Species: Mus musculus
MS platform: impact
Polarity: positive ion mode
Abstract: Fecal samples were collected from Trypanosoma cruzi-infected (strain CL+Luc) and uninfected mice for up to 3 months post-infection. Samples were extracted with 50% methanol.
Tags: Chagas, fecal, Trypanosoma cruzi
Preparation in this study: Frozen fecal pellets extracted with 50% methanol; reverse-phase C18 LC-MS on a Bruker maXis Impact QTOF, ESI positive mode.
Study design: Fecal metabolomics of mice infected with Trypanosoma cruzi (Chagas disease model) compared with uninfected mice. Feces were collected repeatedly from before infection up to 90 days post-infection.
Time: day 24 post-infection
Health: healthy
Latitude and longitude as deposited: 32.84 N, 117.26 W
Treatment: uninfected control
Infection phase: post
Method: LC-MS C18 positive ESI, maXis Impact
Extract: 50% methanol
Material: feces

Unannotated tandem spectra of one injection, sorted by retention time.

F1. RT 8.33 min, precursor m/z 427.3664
strong (>30%): 165.095
medium (5-30%): 149.100 205.127 191.110 177.095 163.115 166.098 203.111 219.142 231.140 175.114 137.100
weak (<5%): 206.131 109.107 189.096 135.084 95.091 81.077 189.130 192.112 173.100 187.110 133.106 203.149 139.080 247.172 137.135 247.100 201.132 275.204 178.097 233.156 107.092 289.222 147.119 151.083

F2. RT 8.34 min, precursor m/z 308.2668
strong (>30%): 153.083 112.080 138.059 121.031 95.091 81.076
medium (5-30%): 83.055 152.077

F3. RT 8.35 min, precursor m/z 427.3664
strong (>30%): 165.096
medium (5-30%): 149.101 205.127 191.111 177.095 163.118 166.098 203.109 219.140 109.105
weak (<5%): 175.117 137.101 231.141 69.076 203.147 187.113 204.115 177.131 135.122 189.128 189.094 247.170 275.202 233.156 206.130 185.138 164.118 201.130 151.077 173.099 179.111 199.117

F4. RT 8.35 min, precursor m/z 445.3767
strong (>30%): 165.095
medium (5-30%): 205.126 149.099 166.099 203.112 231.143 191.110 177.094 163.116 427.360 95.090 175.116 137.101 203.146 81.077 177.129 219.142 107.090 149.138 83.091
weak (<5%): 206.128 161.105 189.130 173.099 216.123 147.122 97.105 159.121 164.120 189.091 428.364 105.074 289.219 135.121 139.077 109.106

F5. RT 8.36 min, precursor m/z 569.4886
strong (>30%): 253.220 235.209 217.199 281.251 263.240 135.121 97.106 245.229 121.106 147.122 111.121
medium (5-30%): 149.136 95.090 161.136 109.106 179.148 153.132 567.370 83.092 137.137 151.151 175.152 123.121 133.105 236.214 254.224 567.704 137.101 165.130 218.204 139.116 163.153 119.091 264.243 189.168 125.137

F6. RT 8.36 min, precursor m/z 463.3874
strong (>30%): 165.096
medium (5-30%): 427.359 205.126 166.099 177.096 191.109 149.101 203.111 163.115 231.141 175.116 428.362 95.091
weak (<5%): 137.100 123.122 189.095 219.141 203.146 217.125 111.121 109.106 345.283 97.106 187.116 189.131 371.296 247.174 206.130 121.104 177.130 301.221 81.075 245.153 83.089 289.219 275.203

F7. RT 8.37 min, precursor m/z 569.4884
strong (>30%): 235.209 253.220 217.199 281.249 135.121 263.241 147.122 97.106 121.106 151.116 109.106 111.122 83.091
medium (5-30%): 149.136 161.137 567.371 133.105 95.091 245.229 123.121 165.133 175.153 153.132 254.224 236.212 137.137 139.116 151.153 567.702 81.075 125.102 218.202 163.152 179.147 193.162 125.138

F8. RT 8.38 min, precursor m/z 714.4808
strong (>30%): 117.096 175.136 103.044 233.178 186.128 477.269 593.353 389.253 709.437 419.226
medium (5-30%): 651.392 157.107 99.086 361.184 447.295 535.303 108.091 157.126 313.201 87.049 215.149 115.082 172.095 685.468 505.338 331.211 255.160 563.377 303.146 652.396 710.436 390.259 81.037 137.112 131.075 685.959

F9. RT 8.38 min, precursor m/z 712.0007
strong (>30%): 117.096 175.137 233.178 709.433 103.044 186.129
medium (5-30%): 651.393 157.125 108.091 389.252 593.352 419.228 99.086 361.185 477.273 535.314 710.440 205.110 505.338 447.297 115.080 87.049 331.211 371.244 313.203 291.221 685.463 563.373 147.069 652.397 708.465 215.147 172.094 390.254 303.142 429.281

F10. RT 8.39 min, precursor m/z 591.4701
strong (>30%): 293.211 321.244 117.096
medium (5-30%): 322.245 99.085 87.050 175.139 589.417 294.215 115.078 133.091 108.092 95.089 589.365 588.402 331.213 233.181 554.377 165.101 571.427 187.158 447.295 589.882 505.334 145.103

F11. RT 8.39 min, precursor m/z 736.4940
strong (>30%): 117.096 175.136 389.254 695.422 233.178 157.108 447.295 103.043 637.383 405.211 463.255
medium (5-30%): 579.331 521.297 186.127 313.199 347.172 99.086 87.051 115.080 331.218 505.334 133.090 108.091 215.150 696.422 163.101 249.136 255.163 563.381 165.087 371.242 131.077 81.037 545.365 429.282 244.162

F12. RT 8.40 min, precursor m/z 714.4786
strong (>30%): 117.095 175.137 389.254 103.044 447.293 651.394 477.267 709.436 593.354 233.178 419.229 99.085 361.185 157.108 157.126 108.091 313.205 186.128 331.210
medium (5-30%): 505.335 115.080 87.050 535.311 205.111 685.463 685.968 652.398 147.068 563.376 371.242 710.440 215.152 255.161 81.036 487.324 594.356
